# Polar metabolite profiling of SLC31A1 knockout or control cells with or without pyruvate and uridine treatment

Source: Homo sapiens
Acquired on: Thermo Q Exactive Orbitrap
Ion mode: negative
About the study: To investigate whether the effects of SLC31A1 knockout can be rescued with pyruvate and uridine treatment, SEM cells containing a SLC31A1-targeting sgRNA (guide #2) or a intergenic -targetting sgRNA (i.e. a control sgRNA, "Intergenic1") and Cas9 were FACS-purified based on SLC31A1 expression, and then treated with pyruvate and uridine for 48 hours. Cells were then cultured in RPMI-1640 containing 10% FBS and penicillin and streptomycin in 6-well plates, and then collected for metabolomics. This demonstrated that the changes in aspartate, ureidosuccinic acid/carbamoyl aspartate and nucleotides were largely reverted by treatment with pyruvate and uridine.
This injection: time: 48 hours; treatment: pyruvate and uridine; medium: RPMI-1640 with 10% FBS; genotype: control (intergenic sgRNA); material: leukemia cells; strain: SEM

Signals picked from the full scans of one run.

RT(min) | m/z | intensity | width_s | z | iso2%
0.31 | 99.009 | 2.7e5 | 11 | - | -
0.46 | 99.009 | 2.8e5 | 17 | - | -
0.46 | 111.009 | 2.0e5 | 30 | - | -
0.48 | 75.009 | 4.3e5 | 17 | - | -
0.72 | 99.009 | 2.6e5 | 7 | - | -
0.77 | 272.883 | 8.5e4 | 44 | - | -
0.86 | 147.030 | 4.3e5 | 30 | - | -
0.86 | 194.906 | 3.0e5 | 78 | - | -
0.86 | 99.009 | 2.6e5 | 7 | 1 | -
0.91 | 75.009 | 4.3e5 | 23 | - | -
1.24 | 75.009 | 4.0e5 | 8 | - | -
1.32 | 99.009 | 2.7e5 | 6 | 1 | -
1.45 | 865.510 | 1.2e5 | 8 | 1 | -
1.45 | 819.523 | 1.0e5 | 6 | - | -
1.45 | 867.525 | 1.0e5 | 8 | - | -
1.47 | 465.305 | 6.9e4 | 6 | 1 | -
1.48 | 836.551 | 3.3e5 | 9 | - | -
1.48 | 747.521 | 3.2e5 | 11 | - | -
1.48 | 775.556 | 1.0e5 | 9 | 1 | -
1.49 | 654.305 | 1.0e6 | 9 | 1 | 6
1.49 | 484.306 | 2.9e5 | 9 | 1 | -
1.49 | 421.227 | 2.6e5 | 9 | - | -
1.49 | 534.302 | 9.7e4 | 8 | - | -
1.49 | 393.770 | 9.2e4 | 10 | 2 | -
1.50 | 325.185 | 1.3e6 | 9 | 1 | -
1.50 | 788.551 | 9.1e5 | 11 | 1 | 21
1.50 | 883.541 | 6.1e5 | 9 | 1 | -
1.50 | 339.201 | 3.9e5 | 8 | - | -
1.50 | 834.533 | 3.3e5 | 11 | 1 | -
1.50 | 786.535 | 2.8e5 | 9 | 1 | -
1.50 | 265.148 | 2.7e5 | 8 | - | -
1.50 | 838.568 | 2.2e5 | 9 | - | -
1.50 | 810.535 | 2.1e5 | 8 | 1 | -
1.50 | 861.557 | 2.0e5 | 9 | 1 | -
1.50 | 812.549 | 1.6e5 | 8 | 1 | -
1.50 | 913.585 | 9.8e4 | 11 | - | -
1.50 | 98.398 | 9.7e4 | 6 | - | -
1.50 | 298.943 | 8.4e4 | 6 | - | -
1.52 | 328.286 | 1.5e5 | 9 | - | -
1.53 | 311.169 | 1.3e6 | 9 | 1 | 6
1.53 | 284.260 | 5.2e5 | 9 | - | -
1.53 | 722.517 | 3.4e5 | 15 | - | -
1.53 | 760.520 | 2.0e5 | 8 | 1 | -
1.53 | 269.249 | 1.5e5 | 10 | - | -
1.53 | 837.556 | 1.5e5 | 8 | - | -
1.53 | 282.280 | 1.1e5 | 12 | - | -
1.53 | 945.362 | 9.8e4 | 9 | - | -
1.53 | 909.555 | 9.7e4 | 8 | - | -
1.53 | 184.961 | 8.3e4 | 4 | - | -
1.54 | 297.153 | 6.4e5 | 7 | 1 | -
1.54 | 312.291 | 3.1e5 | 9 | - | -
1.54 | 626.274 | 2.0e5 | 9 | - | -
1.54 | 337.013 | 1.8e5 | 9 | - | -
1.54 | 668.285 | 9.0e4 | 4 | - | -
1.55 | 349.009 | 1.5e6 | 9 | 1 | -
1.55 | 265.029 | 1.0e6 | 10 | 1 | -
1.55 | 766.546 | 7.2e5 | 33 | 1 | -
1.55 | 260.993 | 4.6e5 | 9 | 1 | 14
1.55 | 420.034 | 4.3e5 | 9 | - | -
1.55 | 224.002 | 3.6e5 | 10 | - | -
1.55 | 748.533 | 3.4e5 | 15 | 1 | -
1.55 | 764.530 | 3.3e5 | 16 | 1 | -
1.55 | 383.000 | 2.4e5 | 9 | - | -
1.55 | 179.017 | 2.3e5 | 12 | - | -
1.55 | 94.114 | 1.9e5 | 7 | - | -
1.55 | 290.991 | 1.8e5 | 8 | - | -
1.55 | 210.041 | 1.7e5 | 28 | - | -
1.55 | 863.571 | 1.7e5 | 9 | - | -
1.55 | 341.061 | 1.5e5 | 9 | - | -
1.55 | 743.546 | 1.5e5 | 19 | - | -
1.55 | 248.582 | 1.4e5 | 9 | - | -
1.55 | 388.061 | 1.4e5 | 10 | - | -
1.55 | 225.010 | 1.3e5 | 9 | - | -
1.55 | 313.294 | 1.2e5 | 8 | - | -
1.55 | 282.252 | 1.2e5 | 5 | - | -
1.55 | 150.015 | 8.8e4 | 19 | - | -
1.55 | 316.011 | 8.5e4 | 11 | - | -
1.55 | 294.982 | 7.0e4 | 8 | - | -
1.57 | 347.035 | 1.4e6 | 9 | 1 | 6
1.57 | 276.988 | 7.1e5 | 10 | 1 | 9
1.57 | 275.979 | 6.7e5 | 10 | - | -
1.57 | 447.136 | 3.7e5 | 9 | 1 | -
1.57 | 305.019 | 2.8e5 | 7 | - | -
1.57 | 485.992 | 2.6e5 | 10 | - | -
1.57 | 422.768 | 2.1e5 | 11 | - | -
1.57 | 410.979 | 1.9e5 | 9 | - | -
1.57 | 506.980 | 1.9e5 | 6 | - | -
1.57 | 229.986 | 8.7e4 | 8 | - | -
1.57 | 306.026 | 7.4e4 | 7 | - | -
1.57 | 180.013 | 7.3e5 | 27 | - | -
1.57 | 135.030 | 5.5e5 | 6 | - | -
1.57 | 391.025 | 3.5e5 | 10 | 1 | -
1.57 | 168.966 | 3.1e5 | 22 | - | -
1.57 | 185.969 | 2.6e5 | 12 | - | -
1.57 | 105.751 | 2.1e5 | 24 | - | -
1.57 | 108.003 | 2.0e5 | 16 | - | -
1.57 | 122.991 | 2.0e5 | 27 | - | -
1.57 | 154.996 | 1.6e5 | 9 | - | -
1.57 | 334.001 | 1.3e5 | 18 | - | -
1.57 | 426.987 | 1.3e5 | 6 | - | -
1.57 | 277.145 | 1.2e5 | 19 | - | -
1.57 | 106.995 | 1.2e5 | 6 | - | -
1.57 | 289.024 | 9.5e4 | 9 | - | -
1.59 | 227.202 | 3.6e5 | 14 | - | -
1.59 | 456.966 | 3.0e5 | 8 | - | -
1.59 | 269.212 | 7.6e4 | 12 | - | -
1.60 | 281.249 | 5.1e5 | 12 | - | -
1.60 | 212.002 | 4.8e5 | 27 | - | -
1.60 | 259.984 | 4.0e5 | 10 | - | -
1.60 | 248.080 | 4.0e5 | 10 | - | -
1.60 | 336.328 | 3.1e5 | 11 | - | -
1.60 | 869.581 | 3.0e5 | 18 | - | -
1.60 | 151.981 | 2.7e5 | 12 | - | -
1.60 | 244.009 | 2.2e5 | 10 | - | -
1.60 | 423.226 | 1.9e5 | 7 | - | -
1.60 | 94.753 | 1.9e5 | 12 | - | -
1.60 | 426.999 | 1.9e5 | 13 | - | -
1.60 | 723.520 | 1.9e5 | 12 | - | -
1.60 | 112.988 | 1.8e5 | 4 | - | -
1.60 | 363.978 | 1.7e5 | 7 | - | -
1.60 | 226.028 | 1.6e5 | 10 | - | -
1.60 | 318.999 | 1.6e5 | 9 | - | -
1.60 | 241.217 | 1.6e5 | 12 | - | -
1.60 | 135.986 | 1.6e5 | 15 | - | -
1.60 | 239.129 | 1.4e5 | 7 | - | -
1.60 | 94.114 | 1.3e5 | 6 | - | -
1.60 | 164.018 | 1.2e5 | 6 | - | -
1.60 | 288.016 | 1.1e5 | 7 | - | -
1.60 | 226.108 | 1.1e5 | 7 | - | -
1.60 | 308.990 | 1.0e5 | 12 | - | -
1.60 | 154.985 | 1.0e5 | 13 | - | -
1.60 | 230.995 | 1.0e5 | 7 | - | -
1.60 | 168.984 | 9.8e4 | 13 | - | -
1.60 | 832.575 | 9.2e4 | 7 | - | -
1.60 | 241.073 | 8.4e4 | 7 | - | -
1.62 | 408.981 | 7.0e5 | 10 | 1 | -
1.62 | 818.560 | 5.4e5 | 18 | 1 | -
1.62 | 844.577 | 3.1e5 | 16 | - | -
1.62 | 742.543 | 2.5e5 | 33 | - | -
1.62 | 274.003 | 2.2e5 | 6 | - | -
1.62 | 798.255 | 2.1e5 | 16 | - | -
1.62 | 866.562 | 1.9e5 | 16 | - | -
1.62 | 257.990 | 1.8e5 | 10 | - | -
1.62 | 892.576 | 1.8e5 | 13 | 1 | -
1.62 | 894.591 | 1.5e5 | 21 | 1 | -
1.62 | 698.562 | 1.3e5 | 11 | - | -
1.62 | 351.005 | 1.3e5 | 12 | - | -
1.62 | 239.060 | 1.2e5 | 13 | - | -
1.62 | 253.217 | 1.2e5 | 6 | - | -
1.62 | 828.580 | 1.2e5 | 13 | - | -
1.62 | 778.569 | 1.1e5 | 7 | - | -
1.62 | 673.486 | 1.0e5 | 19 | - | -
1.62 | 154.963 | 8.0e4 | 21 | - | -
1.62 | 434.309 | 7.7e4 | 3 | - | -
1.62 | 153.989 | 7.2e4 | 9 | - | -
1.64 | 293.176 | 1.5e6 | 12 | 1 | -
1.64 | 309.171 | 6.8e5 | 9 | 1 | -
1.65 | 846.594 | 1.0e6 | 28 | 1 | -
1.65 | 792.544 | 8.0e5 | 16 | 1 | 26
1.65 | 870.593 | 5.6e5 | 22 | 1 | -
1.65 | 868.578 | 5.1e5 | 19 | - | -
1.65 | 842.563 | 3.7e5 | 19 | 1 | -
1.65 | 199.171 | 3.2e5 | 27 | - | -
1.65 | 205.160 | 2.1e5 | 25 | - | -
1.65 | 751.554 | 1.7e5 | 37 | - | -
1.65 | 896.606 | 1.5e5 | 18 | - | -
1.65 | 806.561 | 1.3e5 | 10 | - | -
1.65 | 277.181 | 1.3e5 | 9 | - | -
1.65 | 223.029 | 1.0e5 | 12 | - | -
1.65 | 774.550 | 9.1e4 | 13 | - | -
1.65 | 153.946 | 8.6e4 | 21 | - | -
1.65 | 528.273 | 7.8e4 | 10 | - | -
1.65 | 91.178 | 7.2e4 | 10 | - | -
1.67 | 269.140 | 1.1e5 | 12 | - | -
1.67 | 258.008 | 1.4e5 | 11 | - | -
1.67 | 112.988 | 1.4e5 | 10 | - | -
1.67 | 845.581 | 1.4e5 | 25 | - | -
1.67 | 185.155 | 1.3e5 | 24 | - | -
1.67 | 856.613 | 1.2e5 | 13 | - | -
1.67 | 226.009 | 1.1e5 | 19 | - | -
1.67 | 854.598 | 9.5e4 | 16 | - | -
1.67 | 898.621 | 9.5e4 | 6 | - | -
1.67 | 153.990 | 8.8e4 | 9 | - | -
1.67 | 227.165 | 7.1e4 | 6 | - | -
1.70 | 763.567 | 5.1e5 | 25 | 1 | 14
1.70 | 860.615 | 1.3e5 | 12 | 1 | -
1.70 | 96.009 | 7.4e4 | 7 | - | -
1.70 | 213.150 | 7.1e4 | 9 | - | -
1.70 | 761.551 | 7.0e4 | 7 | - | -
1.72 | 822.583 | 2.4e5 | 33 | - | -
1.72 | 211.134 | 7.8e4 | 10 | - | -
1.72 | 87.045 | 6.9e4 | 9 | - | -
1.75 | 498.289 | 1.4e5 | 10 | 1 | -
1.75 | 154.003 | 1.2e5 | 6 | - | -
1.75 | 257.981 | 1.1e5 | 13 | - | -
1.75 | 768.555 | 1.1e5 | 40 | - | -
1.75 | 752.560 | 7.0e4 | 27 | - | -
1.77 | 848.609 | 4.3e5 | 58 | - | -
1.77 | 584.359 | 1.7e5 | 12 | 1 | -
1.77 | 776.563 | 1.0e5 | 42 | - | -
1.77 | 394.006 | 7.4e4 | 12 | - | -
1.79 | 229.987 | 8.7e4 | 6 | - | -
1.79 | 378.943 | 8.0e4 | 4 | - | -
1.80 | 135.030 | 6.1e5 | 7 | - | -
1.80 | 750.551 | 3.5e5 | 52 | - | -
1.80 | 850.007 | 2.0e5 | 13 | - | -
1.80 | 153.992 | 1.6e5 | 7 | - | -
1.80 | 226.030 | 1.5e5 | 13 | - | -
1.80 | 806.597 | 1.1e5 | 27 | - | -
1.80 | 154.996 | 1.1e5 | 10 | - | -
1.80 | 126.020 | 1.0e5 | 64 | - | -
1.80 | 134.047 | 9.1e4 | 30 | - | -
1.80 | 423.234 | 9.0e4 | 9 | - | -
1.80 | 173.009 | 8.5e4 | 12 | - | -
1.80 | 582.342 | 7.6e4 | 12 | - | -
1.80 | 832.576 | 7.2e4 | 10 | - | -
1.80 | 145.051 | 7.0e4 | 25 | - | -
1.81 | 350.014 | 1.8e5 | 13 | - | -
1.82 | 213.186 | 9.2e4 | 27 | - | -
1.82 | 201.113 | 8.8e4 | 31 | - | -
1.84 | 639.901 | 8.2e4 | 13 | - | -
1.84 | 349.978 | 2.3e5 | 13 | - | -
1.84 | 352.981 | 1.3e5 | 28 | - | -
1.84 | 251.483 | 1.2e5 | 10 | - | -
1.84 | 383.008 | 9.6e4 | 15 | - | -
1.84 | 332.974 | 9.6e4 | 25 | - | -
1.84 | 378.806 | 9.0e4 | 10 | - | -
1.84 | 422.758 | 8.5e4 | 6 | - | -
1.84 | 135.971 | 8.3e4 | 27 | - | -
1.84 | 416.947 | 7.7e4 | 12 | - | -
1.86 | 551.959 | 9.7e4 | 11 | - | -
1.87 | 456.973 | 3.1e5 | 15 | 1 | 53
1.87 | 350.985 | 1.9e5 | 10 | - | -
1.87 | 503.973 | 1.3e5 | 12 | 1 | -
1.89 | 393.022 | 1.7e5 | 13 | - | -
1.89 | 426.989 | 1.4e5 | 12 | - | -
1.89 | 153.992 | 1.4e5 | 12 | - | -
1.89 | 154.087 | 7.6e4 | 27 | - | -
1.89 | 856.614 | 7.1e4 | 23 | - | -
1.92 | 171.139 | 4.9e5 | 28 | 1 | -
1.92 | 129.031 | 1.0e5 | 49 | - | -
1.92 | 185.118 | 8.1e4 | 33 | - | -
1.94 | 744.558 | 2.2e5 | 58 | - | -
1.94 | 849.613 | 2.2e5 | 58 | 1 | -
1.94 | 226.181 | 1.0e5 | 23 | - | -
1.96 | 354.962 | 9.8e4 | 9 | - | -
1.97 | 138.002 | 2.9e5 | 13 | - | -
1.97 | 212.012 | 2.0e5 | 14 | - | -
1.97 | 303.064 | 1.6e5 | 18 | - | -
1.97 | 172.958 | 1.2e5 | 17 | - | -
1.97 | 123.015 | 1.1e5 | 28 | - | -
1.97 | 257.981 | 1.0e5 | 4 | - | -
1.99 | 192.049 | 1.0e6 | 24 | 1 | 6
1.99 | 289.102 | 2.1e5 | 15 | - | -
1.99 | 163.025 | 7.1e4 | 8 | - | -
2.01 | 333.092 | 6.5e5 | 22 | - | -
2.02 | 135.030 | 6.3e5 | 13 | - | -
2.02 | 177.092 | 9.4e4 | 15 | - | -
2.02 | 284.050 | 8.2e4 | 15 | - | -
2.04 | 279.045 | 4.1e5 | 12 | 1 | -
2.04 | 323.035 | 1.3e5 | 15 | - | -
2.04 | 258.921 | 8.3e4 | 14 | - | -
2.04 | 302.061 | 1.1e6 | 21 | - | -
2.04 | 143.108 | 7.9e5 | 31 | - | -
2.04 | 209.009 | 3.5e5 | 14 | - | -
2.04 | 378.023 | 1.4e5 | 12 | - | -
2.04 | 334.095 | 1.4e5 | 16 | - | -
2.04 | 770.060 | 1.4e5 | 18 | - | -
2.04 | 438.991 | 8.5e4 | 5 | - | -
2.07 | 197.996 | 1.9e5 | 12 | - | -
2.07 | 151.010 | 1.1e5 | 21 | - | -
2.07 | 198.954 | 9.0e4 | 21 | - | -
2.09 | 457.054 | 3.4e5 | 11 | 1 | 9
2.09 | 272.063 | 2.4e5 | 12 | 1 | 20
2.09 | 413.064 | 7.9e4 | 11 | - | -
2.09 | 242.176 | 1.1e6 | 13 | 1 | -
2.09 | 268.073 | 2.3e5 | 12 | 1 | -
2.09 | 295.898 | 1.7e5 | 8 | - | -
2.09 | 448.307 | 1.5e5 | 11 | 1 | -
2.09 | 482.254 | 9.3e4 | 36 | - | -
2.09 | 254.052 | 8.0e4 | 12 | - | -
2.09 | 348.047 | 7.5e4 | 17 | - | -
2.09 | 144.111 | 7.1e4 | 18 | - | -
2.12 | 393.982 | 1.8e5 | 11 | - | -
2.12 | 185.987 | 1.3e5 | 30 | - | -
2.12 | 272.050 | 7.9e4 | 12 | - | -
2.12 | 123.009 | 7.0e4 | 11 | - | -
2.14 | 135.056 | 1.1e6 | 6 | - | -
2.14 | 129.092 | 7.3e5 | 14 | - | -
2.14 | 153.023 | 1.2e5 | 9 | - | -
2.14 | 318.986 | 9.1e4 | 9 | - | -
2.14 | 561.970 | 7.4e4 | 12 | 1 | -
2.16 | 257.981 | 3.4e5 | 3 | - | -
2.17 | 170.028 | 5.2e5 | 12 | - | -
2.17 | 171.103 | 2.2e5 | 27 | - | -
2.17 | 151.001 | 8.9e4 | 8 | - | -
2.17 | 285.995 | 8.0e4 | 14 | - | -
2.19 | 426.997 | 7.1e4 | 12 | - | -
2.19 | 112.988 | 2.2e5 | 12 | - | -
2.19 | 207.012 | 1.8e5 | 12 | - | -
2.19 | 228.160 | 1.7e5 | 9 | - | -
2.19 | 182.038 | 1.3e5 | 12 | - | -
2.19 | 142.999 | 9.5e4 | 42 | - | -
2.19 | 154.004 | 7.8e4 | 11 | - | -
2.19 | 173.009 | 7.8e4 | 9 | - | -
2.19 | 449.048 | 6.9e4 | 11 | - | -
2.19 | 632.973 | 6.9e4 | 6 | - | -
2.22 | 236.002 | 7.5e5 | 8 | 1 | -
2.22 | 503.981 | 5.7e5 | 6 | 1 | 11
2.22 | 178.984 | 3.4e5 | 9 | - | -
2.22 | 148.987 | 2.8e5 | 9 | - | -
2.22 | 123.010 | 1.7e5 | 8 | - | -
2.22 | 71.890 | 1.1e5 | 9 | - | -
2.22 | 138.056 | 8.6e4 | 8 | - | -
2.22 | 121.998 | 8.4e4 | 6 | - | -
2.22 | 196.007 | 8.0e4 | 9 | - | -
2.22 | 150.020 | 7.9e4 | 12 | - | -
2.24 | 277.029 | 5.6e5 | 8 | 1 | -
2.24 | 125.988 | 1.4e6 | 9 | - | -
2.24 | 199.976 | 1.3e6 | 11 | 1 | 39
2.24 | 126.996 | 1.1e6 | 8 | - | -
2.24 | 192.013 | 5.3e5 | 9 | - | -
2.24 | 182.046 | 4.9e5 | 9 | - | -
2.24 | 127.985 | 4.2e5 | 11 | - | -
2.24 | 128.993 | 3.7e5 | 8 | - | -
2.24 | 141.983 | 3.6e5 | 9 | - | -
2.24 | 197.012 | 3.5e5 | 11 | - | -
2.24 | 279.992 | 2.5e5 | 8 | 1 | -
2.24 | 206.004 | 2.1e5 | 11 | - | -
2.24 | 162.993 | 1.7e5 | 60 | - | -
2.24 | 143.980 | 1.4e5 | 6 | - | -
2.24 | 176.035 | 1.4e5 | 6 | - | -
2.24 | 213.964 | 1.1e5 | 6 | - | -
2.24 | 223.980 | 1.0e5 | 14 | - | -
2.24 | 704.000 | 9.3e4 | 8 | - | -
2.27 | 115.076 | 9.1e5 | 9 | - | -
2.27 | 177.031 | 6.8e5 | 33 | - | -
2.27 | 178.984 | 3.7e5 | 12 | - | -
2.27 | 148.988 | 3.2e5 | 12 | - | -
2.27 | 163.077 | 1.1e5 | 24 | - | -
2.27 | 171.066 | 9.3e4 | 21 | - | -
2.27 | 312.996 | 7.4e4 | 9 | - | -
2.27 | 127.076 | 7.0e4 | 6 | - | -
2.29 | 515.981 | 2.3e5 | 6 | 1 | -
2.29 | 151.051 | 1.3e6 | 8 | - | -
2.29 | 475.111 | 1.1e6 | 4 | 1 | 4
2.29 | 661.058 | 9.3e5 | 7 | 1 | 14
2.29 | 107.061 | 6.1e5 | 9 | - | -
2.29 | 136.054 | 6.1e5 | 9 | - | -
2.29 | 133.041 | 4.2e5 | 21 | - | -
2.29 | 137.036 | 2.6e5 | 66 | - | -
2.29 | 259.034 | 2.6e5 | 6 | 1 | -
2.29 | 137.024 | 2.1e5 | 14 | - | -
2.29 | 518.052 | 1.8e5 | 5 | 1 | -
2.29 | 253.047 | 1.3e5 | 5 | - | -
2.29 | 350.985 | 1.2e5 | 17 | - | -
2.29 | 337.992 | 1.1e5 | 9 | - | -
2.29 | 683.042 | 9.8e4 | 8 | - | -
2.29 | 105.046 | 9.4e4 | 8 | - | -
2.29 | 251.483 | 8.7e4 | 8 | - | -
2.29 | 183.103 | 8.6e4 | 11 | - | -
2.29 | 421.017 | 7.5e4 | 6 | - | -
2.29 | 383.007 | 7.4e4 | 7 | - | -
2.31 | 497.093 | 1.9e5 | 6 | 1 | 8
2.32 | 135.051 | 6.6e5 | 8 | - | -
2.32 | 385.035 | 1.5e5 | 5 | - | -
2.32 | 257.981 | 1.5e5 | 3 | - | -
2.32 | 117.046 | 1.4e5 | 11 | - | -
2.32 | 396.034 | 1.2e5 | 9 | - | -
2.32 | 229.023 | 1.1e5 | 9 | - | -
2.32 | 173.118 | 1.0e5 | 14 | - | -
2.32 | 135.046 | 9.7e4 | 8 | - | -
2.32 | 419.003 | 9.3e4 | 11 | - | -
2.32 | 119.025 | 8.9e4 | 12 | - | -
2.32 | 187.098 | 7.0e4 | 11 | - | -
2.34 | 392.056 | 9.2e4 | 8 | - | -
2.34 | 381.981 | 1.6e6 | 12 | 1 | 12
2.34 | 182.987 | 5.9e5 | 12 | - | -
2.34 | 171.012 | 2.6e5 | 11 | - | -
2.34 | 483.023 | 2.3e5 | 14 | 1 | -
2.34 | 151.001 | 1.6e5 | 6 | - | -
2.34 | 605.971 | 1.4e5 | 12 | - | -
2.34 | 150.043 | 1.1e5 | 14 | - | -
2.34 | 435.033 | 7.6e4 | 11 | - | -
2.34 | 306.968 | 7.2e4 | 24 | - | -
2.37 | 178.984 | 3.6e5 | 12 | - | -
2.37 | 135.014 | 1.5e5 | 6 | - | -
2.37 | 157.087 | 1.4e5 | 59 | - | -
2.37 | 668.969 | 9.3e4 | 39 | - | -
2.37 | 112.040 | 9.1e4 | 15 | - | -
2.37 | 196.007 | 7.9e4 | 11 | - | -
2.37 | 195.012 | 7.0e4 | 11 | - | -
2.39 | 290.990 | 1.4e5 | 12 | - | -
2.39 | 380.056 | 1.2e5 | 19 | - | -
2.39 | 163.985 | 1.2e5 | 38 | - | -
2.39 | 71.890 | 1.1e5 | 8 | - | -
2.39 | 119.061 | 8.7e4 | 9 | - | -
2.39 | 183.995 | 8.3e4 | 6 | - | -
2.39 | 90.035 | 7.7e4 | 15 | - | -
2.41 | 364.989 | 2.5e5 | 13 | - | -
